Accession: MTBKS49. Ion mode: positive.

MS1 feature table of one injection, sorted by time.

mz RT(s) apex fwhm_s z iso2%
382.842 1101 1.2e2 46 - -
380.840 1101 1.1e2 9 - -
381.840 1101 8.0e1 17 - -
377.842 1101 5.4e1 10 - -
138.974 1102 4.9e1 31 - -
386.837 1102 8.4e1 5 - -
261.860 1102 5.4e1 5 - -
302.868 1102 5.2e1 6 - -
383.842 1103 1.2e2 22 - -
256.856 1104 7.5e1 11 - -
341.816 1104 7.1e1 36 - -
491.754 1104 5.0e1 7 - -
182.975 1105 2.0e2 14 - -
154.971 1105 1.0e2 3 - -
485.742 1105 5.5e1 18 - -
486.746 1105 5.2e1 8 - -
342.821 1106 4.7e1 6 - -
378.839 1107 5.4e1 11 - -
488.745 1108 5.1e1 5 - -
287.891 1108 5.8e1 4 - -
379.846 1109 5.4e1 8 - -
493.743 1110 4.8e1 3 - -
403.752 1110 4.5e1 9 - -
287.886 1111 5.8e1 8 - -
488.751 1111 4.7e1 3 - -
149.937 1111 4.7e1 5 - -
380.843 1112 1.0e2 35 - -
339.813 1113 5.1e1 5 - -
118.944 1113 4.6e1 13 - -
142.993 1114 6.9e1 13 - -
257.853 1114 5.3e1 18 - -
388.846 1114 5.1e1 5 - -
142.962 1114 9.5e1 17 - -
139.965 1115 1.0e2 23 - -
259.855 1115 7.0e1 11 - -
493.750 1115 5.1e1 4 - -
259.861 1116 6.7e1 3 - -
142.992 1116 6.9e1 22 - -
343.814 1116 6.1e1 23 - -
149.939 1116 4.9e1 4 - -
339.821 1117 6.1e1 4 - -
378.845 1117 5.2e1 13 - -
342.816 1118 5.2e1 37 - -
116.953 1119 4.6e1 11 - -
491.752 1119 5.1e1 8 - -
182.971 1120 1.8e2 14 - -
149.936 1120 5.2e1 36 - -
381.842 1121 6.8e1 14 - -
383.842 1122 8.4e1 13 - -
487.750 1122 5.3e1 9 - -
489.747 1122 5.7e1 6 - -
343.817 1123 5.7e1 6 - -
378.839 1123 4.7e1 6 - -
379.841 1125 5.4e1 2 - -
341.819 1125 7.0e1 15 - -
147.945 1126 7.8e1 2 - -
345.815 1126 4.9e1 14 - -
202.128 1126 4.7e1 15 - -
488.746 1127 5.2e1 20 - -
142.963 1128 9.3e1 9 - -
343.822 1130 4.8e1 5 - -
297.082 1132 7.3e1 8 - -
381.843 1132 4.9e1 7 - -
487.752 1133 5.1e1 4 - -
159.968 1134 7.4e1 23 - -
386.847 1135 4.8e1 5 - -
382.841 1135 7.7e1 27 - -
386.837 1135 5.6e1 6 - -
385.840 1135 5.3e1 17 - -
344.818 1135 4.8e1 7 - -
383.842 1136 6.3e1 27 - -
258.877 1136 4.7e1 5 - -
281.053 1136 6.3e1 37 1 -
186.970 1137 2.4e2 8 - -
343.813 1137 5.4e1 10 - -
147.945 1138 8.5e1 15 - -
339.816 1138 6.4e1 12 - -
202.126 1138 4.7e1 4 - -
386.843 1142 6.2e1 8 - -
343.816 1142 4.9e1 2 - -
146.063 1142 4.5e1 6 - -
223.067 1144 4.9e1 25 - -
142.961 1144 6.7e1 20 - -
202.125 1145 4.8e1 5 - -
339.817 1145 5.0e1 7 - -
343.813 1145 4.9e1 4 - -
186.970 1146 2.2e2 9 - -
297.086 1146 7.3e1 4 - -
342.812 1148 4.9e1 8 - -
343.821 1149 5.5e1 5 - -
117.960 1150 4.5e1 6 - -
380.845 1151 5.3e1 6 - -
341.815 1152 6.4e1 20 - -
116.952 1152 5.3e1 4 - -
343.812 1152 5.0e1 7 - -
281.049 1152 6.2e1 5 - -
341.817 1152 5.7e1 6 - -
149.934 1155 4.8e1 4 - -
186.971 1158 2.3e2 14 - -
342.816 1158 4.6e1 16 - -
281.052 1158 6.2e1 10 1 -
380.843 1160 5.1e1 11 - -
281.049 1162 5.1e1 4 - -
147.945 1162 8.6e1 7 - -
339.817 1163 5.4e1 11 - -
147.945 1167 8.4e1 2 - -
